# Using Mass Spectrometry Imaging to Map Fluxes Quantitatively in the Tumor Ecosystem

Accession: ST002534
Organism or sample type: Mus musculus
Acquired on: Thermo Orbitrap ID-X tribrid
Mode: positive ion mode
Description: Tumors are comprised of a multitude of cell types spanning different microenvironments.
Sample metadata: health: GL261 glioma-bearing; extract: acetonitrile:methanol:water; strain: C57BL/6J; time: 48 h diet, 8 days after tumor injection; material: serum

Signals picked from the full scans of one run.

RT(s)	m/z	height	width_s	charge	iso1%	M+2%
738	144.982	1.2e6	13	-	-	-
742	352.935	1.0e6	123	-	-	-
764	160.076	1.6e6	47	1	10	-
798	144.982	1.2e6	82	-	-	-
800	145.134	2.9e5	409	-	-	-
803	176.971	3.8e6	58	-	-	-
803	374.917	1.9e5	121	1	2	-
805	212.095	5.1e5	78	-	-	-
812	122.096	1.2e6	41	-	-	-
814	128.953	6.3e5	9	-	-	-
816	198.953	6.8e5	42	1	1	1
821	220.935	8.3e5	37	1	1	-
821	242.917	6.7e5	32	-	-	-
823	264.899	5.3e5	32	-	-	-
823	286.881	3.4e5	30	-	-	-
825	128.956	2.1e5	21	-	-	-
825	128.951	2.0e5	16	-	-	-
827	128.953	3.1e7	14	1	1	-
829	716.830	2.2e5	16	1	12	6
831	234.918	9.6e6	18	1	2	1
831	274.910	9.0e6	18	1	2	1
831	340.882	5.2e6	16	1	3	2
831	168.946	4.4e6	18	1	1	1
831	380.875	2.2e6	16	1	3	2
831	446.846	1.2e6	16	1	4	2
831	424.864	1.0e6	16	1	5	3
831	318.900	6.6e5	16	1	3	2
831	208.939	6.5e5	18	-	-	-
831	402.882	5.9e5	16	1	5	2
831	486.865	4.2e5	16	1	5	3
831	570.847	3.6e5	16	1	7	4
831	508.847	3.4e5	16	1	5	3
831	654.829	3.1e5	16	1	9	4
831	486.839	2.6e5	16	1	5	-
831	592.829	2.6e5	16	1	7	4
831	530.829	2.3e5	16	1	7	3
831	128.956	2.3e5	17	-	-	-
831	632.848	2.1e5	16	1	9	5
831	676.811	2.1e5	16	1	9	4
831	128.951	2.0e5	23	-	-	-
835	128.953	3.1e7	15	1	1	1
839	144.927	5.2e5	7	-	-	-
842	290.884	3.2e5	11	-	-	-
844	198.953	5.7e5	18	1	1	-
844	250.892	3.7e5	11	-	-	-
844	184.920	2.0e5	9	-	-	-
848	160.901	7.6e5	14	1	1	15
853	176.875	4.7e5	14	-	-	-
853	94.930	2.3e5	14	-	-	-
871	212.095	6.4e5	52	-	-	-
871	122.097	6.0e5	18	-	-	-
885	176.971	3.5e6	57	-	-	-
896	144.982	9.0e5	9	-	-	-
907	124.087	2.0e5	50	-	-	-
916	122.097	7.6e5	18	-	-	-
916	124.087	2.0e5	27	-	-	-
919	144.982	1.1e6	36	-	-	-
921	176.971	3.5e6	25	-	-	-
926	122.096	8.2e5	18	-	-	-
953	122.096	8.0e5	9	-	-	-
